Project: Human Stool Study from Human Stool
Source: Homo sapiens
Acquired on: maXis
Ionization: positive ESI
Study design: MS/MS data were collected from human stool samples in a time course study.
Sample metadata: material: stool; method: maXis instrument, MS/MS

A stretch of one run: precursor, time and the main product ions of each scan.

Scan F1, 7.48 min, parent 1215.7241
[
'202.088' '51'
'315.174' '318'
'316.177' '52'
'327.175' '146'
'619.361' '1000'
'620.362' '282'
'621.364' '62'
]

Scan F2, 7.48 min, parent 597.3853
[
'126.094' '125'
'138.094' '50'
'180.110' '1000'
'181.110' '719'
'182.111' '61'
'305.194' '286'
'306.196' '62'
]

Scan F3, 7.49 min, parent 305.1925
[
'107.085' '95'
'109.069' '75'
'110.096' '80'
'110.115' '83'
'120.081' '122'
'122.068' '67'
'122.100' '89'
'129.053' '68'
'135.120' '70'
'139.119' '82'
'147.125' '66'
'155.845' '75'
'159.119' '144'
'161.135' '66'
'163.110' '70'
'173.124' '73'
'174.072' '88'
'178.084' '67'
'179.138' '80'
'180.106' '1000'
'181.064' '72'
'181.109' '149'
'182.121' '102'
'188.159' '79'
'189.098' '76'
'199.069' '76'
'203.145' '74'
'206.140' '82'
'215.188' '77'
'223.078' '69'
'227.137' '70'
'227.182' '79'
'242.103' '83'
'244.205' '74'
'245.162' '80'
'259.136' '76'
]

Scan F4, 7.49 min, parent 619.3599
[
'148.076' '157'
'180.105' '181'
'202.088' '632'
'203.091' '83'
'315.174' '1000'
'316.177' '171'
'327.175' '269'
'328.177' '67'
'349.151' '45'
'619.359' '192'
]

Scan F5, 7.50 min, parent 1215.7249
[
'202.088' '66'
'315.175' '385'
'316.177' '73'
'327.174' '161'
'619.360' '1000'
'620.363' '344'
'621.365' '81'
]

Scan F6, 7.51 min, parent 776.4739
[
'180.105' '1000'
'181.108' '110'
'303.176' '55'
'305.191' '121'
'359.203' '232'
'360.205' '45'
'484.291' '746'
'485.293' '251'
'486.296' '42'
]

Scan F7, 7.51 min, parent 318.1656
[
'48.996' '98'
'91.058' '96'
'105.075' '160'
'120.084' '109'
'121.063' '95'
'126.093' '114'
'128.061' '94'
'131.088' '118'
'134.032' '223'
'136.138' '101'
'138.095' '96'
'143.084' '149'
'145.102' '127'
'148.032' '99'
'150.094' '105'
'159.117' '95'
'160.089' '109'
'161.055' '95'
'161.136' '161'
'162.098' '94'
'171.118' '132'
'173.100' '94'
'180.080' '160'
'180.105' '1000'
'181.108' '168'
'206.051' '450'
'213.078' '96'
'217.162' '127'
'224.063' '463'
'224.115' '106'
'225.066' '143'
'242.073' '391'
'243.137' '99'
'247.174' '94'
'307.138' '95'
'318.167' '95'
]

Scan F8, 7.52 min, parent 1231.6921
[
'155.072' '110'
'180.106' '69'
'331.138' '71'
'349.149' '78'
'367.161' '74'
'385.154' '57'
'456.223' '146'
'457.229' '59'
'510.238' '582'
'511.237' '162'
'633.307' '47'
'635.325' '1000'
'636.327' '384'
'637.328' '69'
'1229.682' '58'
'1231.688' '527'
]

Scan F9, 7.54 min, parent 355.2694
[
'95.088' '231'
'101.061' '271'
'105.072' '554'
'107.088' '438'
'119.088' '275'
'121.104' '659'
'133.102' '868'
'135.117' '1000'
'145.102' '393'
'147.120' '407'
'149.098' '566'
'149.132' '684'
'159.118' '514'
'161.097' '260'
'161.134' '752'
'162.136' '267'
'163.152' '469'
'171.121' '291'
'175.152' '498'
'187.150' '415'
'189.132' '256'
'199.149' '355'
'201.169' '233'
'203.185' '337'
'215.180' '481'
'229.194' '411'
'236.240' '597'
'247.169' '264'
'253.195' '238'
'261.190' '260'
'262.191' '295'
'289.226' '297'
'301.224' '260'
'315.237' '266'
'339.277' '238'
'355.274' '374'
]

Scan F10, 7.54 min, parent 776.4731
[
'180.105' '1000'
'181.108' '95'
'303.175' '57'
'305.191' '136'
'359.203' '239'
'360.207' '56'
'484.290' '850'
'485.293' '283'
'486.295' '57'
]

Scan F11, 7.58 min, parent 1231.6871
[
'99.048' '99'
'111.049' '80'
'138.059' '110'
'141.057' '103'
'155.072' '551'
'156.076' '76'
'157.086' '74'
'159.066' '79'
'173.085' '191'
'180.105' '322'
'191.096' '156'
'199.098' '84'
'205.109' '209'
'217.111' '106'
'249.135' '84'
'299.122' '75'
'305.193' '84'
'331.136' '120'
'347.170' '90'
'349.145' '131'
'367.164' '170'
'381.184' '78'
'385.151' '99'
'456.227' '203'
'457.233' '97'
'508.230' '84'
'510.235' '396'
'511.241' '121'
'633.303' '175'
'634.301' '95'
'635.324' '1000'
'636.329' '456'
'637.323' '89'
'639.358' '71'
'1229.698' '87'
'1231.686' '711'
]

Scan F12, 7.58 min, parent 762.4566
[
'126.095' '49'
'155.071' '89'
'166.092' '81'
'168.107' '102'
'173.083' '102'
'175.127' '51'
'178.090' '59'
'180.105' '1000'
'181.108' '164'
'271.066' '50'
'275.183' '43'
'278.155' '43'
'293.198' '51'
'303.173' '54'
'305.191' '96'
'306.185' '46'
'306.209' '53'
'315.173' '68'
'343.174' '54'
'345.188' '351'
'346.187' '96'
'393.266' '100'
'394.264' '41'
'428.267' '43'
'458.203' '42'
'470.273' '732'
'470.371' '57'
'471.279' '257'
'472.146' '44'
'760.510' '49'
]

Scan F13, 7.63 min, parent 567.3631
[
'124.075' '216'
'136.114' '981'
'149.094' '196'
'150.097' '207'
'155.074' '183'
'163.150' '172'
'164.074' '323'
'166.121' '189'
'168.105' '183'
'173.079' '174'
'173.130' '214'
'180.105' '1000'
'183.121' '190'
'186.084' '170'
'201.059' '420'
'203.113' '224'
'242.155' '181'
'245.124' '203'
'259.186' '908'
'260.190' '196'
'261.160' '174'
'261.204' '185'
'277.141' '202'
'281.170' '181'
'286.147' '774'
'300.171' '196'
'303.178' '172'
'308.134' '259'
'315.177' '364'
'382.214' '233'
'401.285' '233'
'426.268' '242'
'442.231' '908'
'442.283' '196'
'443.232' '340'
'565.384' '275'
]

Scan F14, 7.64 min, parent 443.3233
[
'107.090' '89'
'109.102' '70'
'119.090' '98'
'123.082' '117'
'133.105' '56'
'136.123' '58'
'145.103' '89'
'149.100' '157'
'151.078' '1000'
'152.083' '87'
'159.122' '61'
'168.104' '164'
'171.078' '79'
'173.134' '74'
'175.150' '70'
'177.092' '84'
'180.099' '52'
'187.114' '54'
'189.128' '78'
'191.111' '283'
'191.185' '52'
'192.112' '57'
'194.121' '55'
'201.167' '66'
'205.124' '133'
'215.156' '55'
'217.123' '62'
'230.132' '55'
'270.176' '56'
'283.152' '54'
'299.175' '55'
'301.154' '76'
'329.173' '55'
'343.234' '53'
'429.305' '107'
'441.321' '59'
]

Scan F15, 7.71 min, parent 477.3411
[
'121.103' '45'
'141.068' '1000'
'142.070' '78'
'147.118' '47'
'149.098' '141'
'151.077' '54'
'165.094' '134'
'166.098' '51'
'180.103' '50'
'189.129' '51'
'191.111' '75'
'203.109' '47'
'417.318' '178'
'418.324' '51'
'459.332' '43'
'477.340' '604'
]

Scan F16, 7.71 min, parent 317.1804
[
'72.914' '77'
'91.057' '101'
'103.054' '101'
'105.071' '230'
'123.083' '111'
'129.072' '76'
'133.067' '562'
'133.105' '113'
'134.073' '354'
'135.081' '217'
'142.895' '76'
'146.101' '90'
'147.088' '120'
'147.118' '101'
'149.096' '90'
'151.074' '443'
'160.089' '87'
'161.062' '135'
'162.069' '474'
'163.075' '129'
'173.098' '89'
'177.098' '89'
'178.057' '75'
'179.073' '1000'
'180.078' '188'
'180.107' '95'
'185.096' '89'
'189.136' '99'
'206.048' '90'
'215.145' '78'
'219.104' '188'
'237.146' '76'
'242.075' '74'
'247.177' '90'
'299.169' '238'
'317.180' '390'
]

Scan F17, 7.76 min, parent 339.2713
[
'105.068' '134'
'107.085' '92'
'117.076' '120'
'120.089' '91'
'126.094' '131'
'131.095' '89'
'136.041' '92'
'136.110' '99'
'148.122' '89'
'156.996' '92'
'160.128' '107'
'161.102' '95'
'171.048' '96'
'179.961' '109'
'180.105' '1000'
'184.993' '143'
'193.126' '101'
'199.147' '91'
'203.038' '210'
'204.786' '95'
'205.055' '140'
'206.052' '256'
'211.149' '89'
'213.139' '91'
'218.133' '92'
'221.079' '166'
'222.034' '91'
'224.066' '351'
'239.183' '107'
'242.075' '96'
'281.272' '115'
'312.140' '99'
'321.261' '176'
'331.136' '119'
'337.206' '107'
'339.271' '141'
]

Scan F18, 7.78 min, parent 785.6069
[
'135.119' '55'
'147.120' '45'
'261.190' '46'
'339.274' '155'
'340.278' '51'
'357.286' '1000'
'358.289' '306'
'375.297' '105'
]

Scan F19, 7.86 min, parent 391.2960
[
'105.072' '76'
'107.088' '96'
'109.104' '72'
'119.088' '80'
'121.104' '65'
'131.088' '67'
'133.104' '115'
'135.119' '61'
'145.105' '634'
'146.108' '61'
'147.120' '158'
'149.136' '233'
'157.104' '65'
'159.120' '147'
'161.136' '109'
'163.151' '46'
'171.120' '61'
'173.136' '73'
'185.136' '83'
'187.152' '74'
'199.152' '250'
'201.168' '183'
'213.168' '173'
'215.184' '218'
'227.147' '61'
'227.184' '124'
'241.199' '53'
'245.158' '89'
'309.265' '1000'
'310.268' '189'
'319.249' '99'
'337.260' '216'
'338.263' '48'
'355.271' '488'
'356.275' '89'
'373.282' '53'
]

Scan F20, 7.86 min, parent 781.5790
[
'145.104' '42'
'309.265' '602'
'310.268' '138'
'337.260' '184'
'338.263' '47'
'355.272' '949'
'356.274' '207'
'373.284' '1000'
'374.285' '228'
'391.294' '377'
'392.297' '94'
]

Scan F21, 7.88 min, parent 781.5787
[
'145.105' '55'
'215.184' '41'
'309.265' '704'
'310.267' '150'
'327.275' '48'
'337.260' '241'
'338.263' '66'
'355.271' '912'
'356.274' '233'
'357.277' '41'
'373.282' '1000'
'374.285' '278'
'375.288' '63'
'391.293' '408'
'392.295' '114'
]

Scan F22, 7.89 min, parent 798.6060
[
'309.264' '209'
'310.267' '85'
'337.260' '90'
'355.270' '437'
'356.275' '120'
'373.282' '881'
'374.283' '216'
'375.287' '57'
'391.293' '1000'
'392.297' '262'
'409.183' '71'
'413.275' '544'
'605.410' '57'
]

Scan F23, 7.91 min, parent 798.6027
[
'215.180' '44'
'309.263' '171'
'310.262' '42'
'337.258' '83'
'338.263' '40'
'355.268' '351'
'356.272' '108'
'373.281' '1000'
'374.283' '253'
'391.292' '916'
'392.295' '263'
'393.296' '58'
'409.179' '76'
'411.267' '51'
'413.274' '494'
]

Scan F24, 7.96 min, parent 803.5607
[
'411.260' '389'
'412.263' '153'
'413.275' '1000'
'414.278' '294'
'415.281' '47'
]

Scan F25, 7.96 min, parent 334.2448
[
'103.069' '28'
'105.073' '44'
'107.052' '37'
'112.079' '89'
'119.089' '45'
'121.065' '27'
'121.106' '27'
'122.106' '26'
'123.047' '257'
'124.049' '42'
'131.050' '33'
'131.086' '27'
'142.072' '28'
'147.084' '57'
'148.088' '29'
'149.064' '50'
'151.080' '31'
'151.116' '29'
'154.130' '70'
'156.142' '35'
'161.070' '29'
'169.107' '31'
'169.143' '27'
'182.160' '31'
'186.104' '26'
'187.155' '30'
'187.174' '30'
'191.809' '35'
'192.107' '30'
'213.035' '29'
'224.201' '58'
'227.112' '28'
'249.158' '35'
'259.112' '27'
'277.183' '32'
'334.244' '1000'
]

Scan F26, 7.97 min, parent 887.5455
[
'155.074' '64'
'166.091' '94'
'180.105' '863'
'181.108' '150'
'189.132' '58'
'289.162' '60'
'291.178' '132'
'293.193' '103'
'301.161' '98'
'302.163' '62'
'303.175' '379'
'304.179' '149'
'305.192' '543'
'306.194' '94'
'344.182' '92'
'371.259' '103'
'413.274' '65'
'430.279' '990'
'431.281' '291'
'458.270' '73'
'468.254' '108'
'470.275' '751'
'471.280' '224'
'472.280' '90'
'493.322' '83'
'495.342' '59'
'497.336' '60'
'499.316' '145'
'500.333' '58'
'501.319' '109'
'503.383' '130'
'593.347' '160'
'594.370' '59'
'595.360' '1000'
'596.364' '336'
'597.370' '92'
]

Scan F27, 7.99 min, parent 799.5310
[
'411.261' '1000'
'412.264' '247'
'413.274' '164'
]

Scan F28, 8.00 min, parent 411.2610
[
'107.087' '11'
'109.107' '18'
'119.085' '9'
'131.090' '12'
'133.104' '13'
'135.120' '10'
'141.060' '10'
'145.106' '12'
'147.121' '27'
'148.123' '13'
'149.134' '11'
'155.073' '18'
'156.071' '9'
'159.120' '19'
'169.108' '11'
'171.120' '19'
'173.091' '12'
'195.121' '9'
'197.139' '12'
'199.151' '10'
'201.166' '15'
'227.144' '12'
'249.178' '13'
'250.258' '16'
'253.203' '19'
'307.262' '12'
'309.266' '15'
'310.266' '16'
'327.278' '13'
'337.251' '11'
'359.277' '9'
'395.301' '14'
'400.257' '12'
'409.224' '12'
'409.297' '10'
'411.261' '1000'
]

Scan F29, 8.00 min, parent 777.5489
[
'147.120' '52'
'309.264' '119'
'325.260' '406'
'326.263' '133'
'335.243' '49'
'337.261' '57'
'353.255' '198'
'354.258' '44'
'355.271' '173'
'356.275' '51'
'371.267' '1000'
'372.270' '272'
'373.282' '220'
'389.278' '134'
'390.280' '41'
'391.254' '191'
'391.289' '104'
]

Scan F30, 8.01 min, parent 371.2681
[
'105.071' '98'
'107.089' '110'
'119.088' '124'
'129.075' '60'
'133.104' '124'
'135.119' '79'
'143.090' '60'
'145.105' '307'
'147.120' '485'
'157.106' '103'
'159.120' '85'
'161.136' '111'
'165.130' '60'
'169.105' '87'
'171.121' '92'
'173.136' '94'
'185.138' '88'
'187.152' '61'
'197.137' '117'
'199.152' '255'
'200.154' '83'
'201.164' '83'
'211.153' '117'
'213.167' '163'
'215.186' '64'
'227.186' '60'
'243.144' '80'
'255.217' '86'
'265.156' '114'
'268.270' '1000'
'269.274' '130'
'307.249' '137'
'325.260' '251'
'335.237' '63'
'353.253' '109'
'355.269' '87'
]

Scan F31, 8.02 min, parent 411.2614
[
'107.088' '31'
'119.091' '48'
'129.058' '30'
'131.085' '29'
'133.173' '28'
'145.105' '38'
'149.100' '63'
'151.138' '28'
'153.098' '33'
'156.095' '32'
'161.106' '34'
'169.123' '28'
'171.108' '40'
'175.063' '31'
'175.153' '37'
'189.139' '53'
'197.138' '37'
'210.121' '34'
'211.151' '46'
'213.134' '30'
'230.099' '28'
'239.187' '28'
'249.132' '29'
'249.190' '36'
'250.259' '78'
'251.262' '41'
'307.324' '34'
'309.266' '71'
'311.131' '41'
'313.780' '28'
'325.217' '30'
'356.274' '30'
'371.270' '32'
'374.269' '37'
'396.246' '32'
'411.261' '1000'
]

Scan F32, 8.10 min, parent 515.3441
[
'107.088' '140'
'109.106' '213'
'121.104' '133'
'133.106' '202'
'135.079' '286'
'161.133' '132'
'165.097' '155'
'168.104' '113'
'175.151' '108'
'180.105' '264'
'181.106' '128'
'189.127' '110'
'201.129' '192'
'203.114' '110'
'205.170' '124'
'209.165' '122'
'221.155' '140'
'225.176' '108'
'237.172' '129'
'261.155' '178'
'263.181' '145'
'299.148' '112'
'300.211' '124'
'315.243' '126'
'413.240' '110'
'427.236' '137'
'429.244' '157'
'447.246' '279'
'479.690' '109'
'495.305' '112'
'497.331' '352'
'498.331' '184'
'499.367' '209'
'513.323' '213'
'513.357' '234'
'515.349' '1000'
]

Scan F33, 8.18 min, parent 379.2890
[
'95.086' '88'
'97.033' '86'
'107.086' '146'
'117.073' '87'
'119.091' '140'
'125.065' '136'
'129.080' '86'
'131.084' '93'
'133.104' '141'
'137.098' '176'
'143.089' '86'
'145.104' '153'
'147.084' '149'
'149.096' '148'
'151.143' '87'
'154.126' '92'
'155.073' '295'
'163.148' '145'
'169.093' '110'
'169.108' '96'
'173.066' '85'
'182.107' '91'
'185.138' '141'
'191.109' '106'
'201.130' '101'
'203.041' '91'
'203.182' '99'
'213.165' '140'
'227.098' '86'
'243.178' '90'
'251.187' '174'
'286.141' '88'
'342.298' '145'
'343.312' '88'
'377.269' '255'
'379.292' '1000'
]

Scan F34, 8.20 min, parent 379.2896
[
'93.069' '68'
'105.073' '71'
'116.986' '64'
'117.061' '66'
'125.066' '71'
'129.080' '116'
'133.063' '81'
'133.105' '127'
'145.106' '157'
'147.123' '138'
'149.129' '67'
'151.079' '76'
'155.073' '155'
'159.081' '85'
'161.135' '68'
'168.108' '91'
'169.104' '101'
'173.135' '108'
'181.030' '69'
'187.150' '76'
'188.157' '77'
'194.020' '104'
'201.046' '67'
'201.179' '70'
'213.168' '67'
'215.180' '88'
'225.170' '89'
'251.090' '78'
'251.175' '68'
'298.237' '87'
'315.201' '64'
'339.229' '66'
'364.236' '75'
'377.276' '71'
'377.384' '80'
'379.291' '1000'
]

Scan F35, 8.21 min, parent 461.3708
[
'105.034' '45'
'107.089' '55'
'109.103' '58'
'117.071' '49'
'121.101' '73'
'137.100' '55'
'138.101' '50'
'147.118' '66'
'149.098' '197'
'150.104' '57'
'151.078' '73'
'159.119' '69'
'161.133' '49'
'163.148' '52'
'165.094' '1000'
'166.097' '179'
'173.139' '53'
'175.152' '83'
'177.093' '70'
'177.166' '173'
'180.100' '49'
'188.150' '49'
'189.130' '132'
'189.166' '103'
'201.132' '47'
'203.147' '54'
'206.165' '47'
'217.162' '65'
'229.164' '57'
'247.178' '47'
'249.155' '52'
'253.196' '108'
'267.215' '52'
'271.211' '118'
'303.242' '51'
'458.312' '52'
]

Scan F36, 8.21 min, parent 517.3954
[
'107.088' '31'
'113.065' '28'
'121.105' '35'
'126.089' '44'
'138.094' '38'
'140.084' '30'
'141.069' '116'
'142.067' '38'
'145.106' '42'
'177.090' '33'
'180.105' '74'
'187.152' '37'
'221.155' '46'
'223.123' '44'
'237.158' '37'
'247.170' '35'
'261.152' '44'
'315.181' '34'
'323.339' '46'
'329.247' '31'
'339.256' '29'
'347.257' '31'
'399.087' '34'
'417.306' '38'
'447.246' '32'
'459.329' '41'
'465.257' '44'
'466.275' '34'
'485.380' '39'
'487.389' '177'
'488.388' '74'
'491.556' '28'
'497.313' '34'
'515.381' '178'
'515.444' '44'
'517.397' '1000'
]

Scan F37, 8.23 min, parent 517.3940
[
'105.075' '65'
'109.103' '90'
'121.102' '75'
'134.103' '62'
'135.085' '58'
'141.068' '357'
'150.094' '69'
'161.136' '85'
'162.136' '62'
'180.104' '143'
'187.148' '57'
'193.130' '91'
'194.123' '60'
'201.130' '60'
'203.154' '61'
'217.133' '55'
'219.101' '64'
'233.229' '72'
'245.200' '68'
'246.175' '55'
'261.145' '65'
'273.167' '54'
'277.183' '84'
'333.295' '60'
'417.320' '88'
'431.318' '55'
'447.244' '76'
'466.271' '57'
'484.335' '56'
'487.389' '120'
'497.306' '55'
'498.362' '56'
'501.336' '106'
'515.311' '137'
'515.379' '422'
'517.397' '1000'
]

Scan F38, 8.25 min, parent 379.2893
[
'105.073' '131'
'106.065' '129'
'107.087' '82'
'121.105' '78'
'123.061' '74'
'131.092' '122'
'133.106' '118'
'135.125' '78'
'136.935' '74'
'139.119' '87'
'141.060' '78'
'143.093' '86'
'145.105' '164'
'147.116' '101'
'148.125' '99'
'149.111' '75'
'155.074' '136'
'159.121' '119'
'161.136' '140'
'169.045' '76'
'171.117' '99'
'173.135' '148'
'177.154' '75'
'183.118' '109'
'213.169' '128'
'215.176' '111'
'241.202' '99'
'255.212' '112'
'266.134' '79'
'276.199' '78'
'359.223' '76'
'359.290' '81'
'365.206' '77'
'377.190' '105'
'377.271' '223'
'379.290' '1000'
]

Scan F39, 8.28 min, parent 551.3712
[
'124.078' '74'
'134.100' '44'
'136.115' '530'
'137.118' '68'
'180.106' '1000'
'181.108' '131'
'259.186' '380'
'260.189' '80'
'301.198' '52'
'303.176' '49'
'426.283' '102'
'427.290' '47'
]

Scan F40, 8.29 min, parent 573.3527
[
'125.062' '52'
'126.095' '53'
'146.060' '281'
'148.076' '323'
'155.074' '44'
'162.120' '59'
'166.087' '46'
'168.105' '136'
'180.105' '56'
'184.075' '42'
'202.088' '1000'
'203.088' '93'
'261.150' '49'
'269.169' '75'
'281.167' '152'
'282.139' '81'
'283.185' '68'
'293.191' '75'
'313.157' '61'
'315.173' '946'
'316.179' '208'
'317.175' '55'
'317.185' '41'
'323.177' '73'
'324.180' '72'
'325.157' '141'
'327.175' '406'
'328.177' '85'
'448.270' '60'
'563.274' '65'
'564.276' '40'
'571.351' '69'
'573.356' '314'
]
